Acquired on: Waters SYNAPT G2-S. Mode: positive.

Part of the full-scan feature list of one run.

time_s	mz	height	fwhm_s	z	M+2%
245	559.881	2.6e3	37	-	-
248	1082.803	3.8e3	131	-	-
248	266.172	2.9e3	387	-	-
248	543.842	2.8e3	47	-	-
248	121.028	2.6e3	38	-	-
251	640.535	5.6e3	125	-	-
251	519.041	4.6e3	174	-	-
251	857.599	3.6e3	177	-	-
251	385.234	3.6e3	344	-	-
251	261.148	3.5e3	437	-	-
251	836.589	3.5e3	84	-	-
251	1038.776	3.4e3	136	-	-
251	289.179	3.1e3	116	-	-
251	706.486	2.5e3	29	-	-
251	310.235	2.2e3	73	-	-
254	568.477	3.1e3	139	-	-
254	427.283	2.9e3	241	-	-
254	121.101	2.7e3	309	-	-
257	447.404	2.9e3	113	-	-
260	773.616	5.6e3	133	-	-
260	596.509	4.8e3	136	-	-
260	509.324	2.8e3	90	-	-
260	152.989	2.8e3	332	-	-
265	472.287	4.0e3	358	-	-
265	277.216	2.6e3	52	-	-
265	610.383	2.4e3	159	-	-
268	141.164	3.4e3	119	-	-
268	579.863	2.9e3	324	-	-
271	433.331	4.6e3	157	-	-
271	155.047	2.3e3	29	-	-
274	470.332	4.0e3	315	-	-
274	601.875	2.7e3	315	-	-
274	312.168	2.2e3	23	-	-
277	150.027	3.4e3	171	-	-
277	756.534	2.7e3	177	-	-
277	722.501	2.5e3	58	-	-
277	95.086	2.5e3	293	-	-
277	937.571	2.3e3	95	-	-
280	461.359	2.9e3	73	-	-
280	135.117	2.1e3	38	-	-
